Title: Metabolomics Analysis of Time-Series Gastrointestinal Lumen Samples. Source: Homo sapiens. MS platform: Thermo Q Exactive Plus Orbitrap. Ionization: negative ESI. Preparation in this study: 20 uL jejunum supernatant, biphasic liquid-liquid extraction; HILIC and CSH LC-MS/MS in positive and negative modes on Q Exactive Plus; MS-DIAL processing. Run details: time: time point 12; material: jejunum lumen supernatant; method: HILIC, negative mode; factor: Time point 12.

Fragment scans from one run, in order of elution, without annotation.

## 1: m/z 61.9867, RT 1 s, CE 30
MZ	int
61.9867	999

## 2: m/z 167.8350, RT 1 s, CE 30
MZ	int
132.8660	999
167.8348	222

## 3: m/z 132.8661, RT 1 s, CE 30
MZ	int
60.9733	11
122.8559	14
130.9695	15
132.8660	999

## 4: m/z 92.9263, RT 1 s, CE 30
MZ	int
50.2960	82
58.7131	71
62.5626	79
73.5635	79
83.6232	91
90.3974	80
92.9264	999

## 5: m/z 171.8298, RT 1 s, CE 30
MZ	int
134.8634	948
136.8609	999
171.8299	418

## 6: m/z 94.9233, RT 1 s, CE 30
MZ	int
50.0251	146
76.9683	311
94.9236	999

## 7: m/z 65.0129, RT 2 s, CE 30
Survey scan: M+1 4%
MZ	int
56.1791	10
58.8244	10
61.4990	12
61.9155	11
65.0128	999

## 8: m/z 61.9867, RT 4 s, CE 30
MZ	int
61.9867	999

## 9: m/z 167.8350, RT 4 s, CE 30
MZ	int
132.8660	999
167.8350	192

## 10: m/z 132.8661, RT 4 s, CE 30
MZ	int
59.3703	11
75.7265	12
87.2041	13
130.0766	15
132.8660	999

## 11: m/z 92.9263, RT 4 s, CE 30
MZ	int
65.0130	92
83.0898	99
92.9262	999

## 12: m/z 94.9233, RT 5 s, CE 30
MZ	int
76.9684	227
84.9256	141
94.9234	999

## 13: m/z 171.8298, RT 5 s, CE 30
MZ	int
134.8635	999
136.8609	897
171.8296	382

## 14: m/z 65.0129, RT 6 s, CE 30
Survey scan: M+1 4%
MZ	int
64.0050	18
64.9443	14
65.0128	999

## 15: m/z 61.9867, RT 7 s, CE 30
MZ	int
61.9867	999

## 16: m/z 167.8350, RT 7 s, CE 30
MZ	int
132.8660	999
167.8349	183

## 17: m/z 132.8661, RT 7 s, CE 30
MZ	int
50.7949	12
52.4103	12
85.6682	12
97.2211	11
132.8660	999

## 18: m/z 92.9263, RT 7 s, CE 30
MZ	int
51.0580	83
60.9519	91
62.0769	97
92.9261	999

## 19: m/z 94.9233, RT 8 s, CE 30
MZ	int
58.0758	132
76.9684	596
94.9234	999

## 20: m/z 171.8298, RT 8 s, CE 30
MZ	int
134.8635	909
136.8610	999
171.8297	449

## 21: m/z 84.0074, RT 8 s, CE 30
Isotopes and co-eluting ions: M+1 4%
MZ	int
50.5368	987
54.0782	999
58.2598	965

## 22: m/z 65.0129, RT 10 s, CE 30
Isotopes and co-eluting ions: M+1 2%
MZ	int
64.0051	25
65.0128	999
65.2530	11

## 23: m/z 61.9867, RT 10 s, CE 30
MZ	int
61.9867	999

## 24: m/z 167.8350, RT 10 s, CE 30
MZ	int
132.8661	999
167.8351	218

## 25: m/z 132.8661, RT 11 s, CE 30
MZ	int
50.5672	12
78.5840	14
106.5200	13
132.8661	999

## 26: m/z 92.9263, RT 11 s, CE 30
MZ	int
53.2868	97
57.8722	88
62.2418	105
83.9054	95
92.9263	999

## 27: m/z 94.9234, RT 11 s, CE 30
MZ	int
51.9557	120
76.9682	263
94.9231	999

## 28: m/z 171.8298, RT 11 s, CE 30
MZ	int
134.8636	819
136.8610	999
171.8297	370

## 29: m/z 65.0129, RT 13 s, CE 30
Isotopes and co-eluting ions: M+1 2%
MZ	int
64.0050	22
64.9441	11
65.0128	999

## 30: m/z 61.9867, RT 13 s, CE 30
MZ	int
61.9867	999
